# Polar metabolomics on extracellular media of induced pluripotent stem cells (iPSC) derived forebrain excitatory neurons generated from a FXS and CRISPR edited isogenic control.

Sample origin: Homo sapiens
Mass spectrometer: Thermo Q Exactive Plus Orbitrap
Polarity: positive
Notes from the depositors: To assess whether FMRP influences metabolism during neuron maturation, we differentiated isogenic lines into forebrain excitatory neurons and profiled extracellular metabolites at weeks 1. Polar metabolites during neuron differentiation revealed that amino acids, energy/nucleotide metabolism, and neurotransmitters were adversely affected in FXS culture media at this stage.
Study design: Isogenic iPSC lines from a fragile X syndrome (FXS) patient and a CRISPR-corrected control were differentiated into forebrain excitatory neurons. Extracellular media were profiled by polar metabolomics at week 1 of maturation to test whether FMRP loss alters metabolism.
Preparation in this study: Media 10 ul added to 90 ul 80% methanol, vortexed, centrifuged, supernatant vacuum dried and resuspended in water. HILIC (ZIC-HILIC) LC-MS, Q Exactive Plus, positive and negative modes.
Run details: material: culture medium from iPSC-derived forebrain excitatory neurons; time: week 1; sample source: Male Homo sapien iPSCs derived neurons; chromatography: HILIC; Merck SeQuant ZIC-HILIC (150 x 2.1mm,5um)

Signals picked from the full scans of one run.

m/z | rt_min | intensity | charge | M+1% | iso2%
190.097 | 8.46 | 9.8e4 | - | - | -
205.082 | 8.46 | 7.3e4 | - | - | -
209.038 | 8.46 | 5.5e4 | - | - | -
126.103 | 8.46 | 5.5e4 | - | - | -
152.107 | 8.46 | 5.0e4 | - | - | -
401.060 | 8.46 | 4.2e4 | - | - | -
175.098 | 8.46 | 3.7e4 | - | - | -
183.149 | 8.46 | 3.7e4 | - | - | -
134.081 | 8.46 | 3.4e4 | - | - | -
210.124 | 8.46 | 3.3e4 | - | - | -
103.087 | 8.49 | 1.2e5 | - | - | -
94.066 | 8.49 | 6.4e4 | - | - | -
140.107 | 8.49 | 4.8e4 | - | - | -
137.984 | 8.49 | 4.4e4 | - | - | -
109.040 | 8.49 | 4.4e4 | - | - | -
180.138 | 8.49 | 4.2e4 | - | - | -
177.102 | 8.49 | 3.8e4 | - | - | -
317.095 | 8.49 | 3.5e4 | - | - | -
203.052 | 8.49 | 3.5e4 | - | - | -
70.066 | 8.51 | 3.0e5 | - | - | -
128.954 | 8.51 | 1.8e5 | - | - | -
232.040 | 8.51 | 9.2e4 | - | - | -
239.149 | 8.51 | 5.1e4 | - | - | -
295.113 | 8.51 | 5.0e4 | - | - | -
578.195 | 8.51 | 4.8e4 | - | - | -
164.128 | 8.51 | 4.5e4 | - | - | -
134.060 | 8.51 | 4.1e4 | - | - | -
122.060 | 8.51 | 4.1e4 | - | - | -
170.065 | 8.51 | 3.4e4 | - | - | -
81.045 | 8.53 | 3.2e5 | - | - | -
251.989 | 8.53 | 5.8e4 | - | - | -
219.073 | 8.53 | 4.9e4 | - | - | -
200.041 | 8.56 | 2.4e5 | - | - | -
214.082 | 8.56 | 1.6e5 | - | - | -
222.112 | 8.56 | 1.1e5 | - | - | -
110.068 | 8.56 | 9.3e4 | - | - | -
120.045 | 8.56 | 4.6e4 | - | - | -
135.081 | 8.56 | 3.8e4 | - | - | -
121.084 | 8.56 | 3.3e4 | - | - | -
156.063 | 8.58 | 6.1e4 | - | - | -
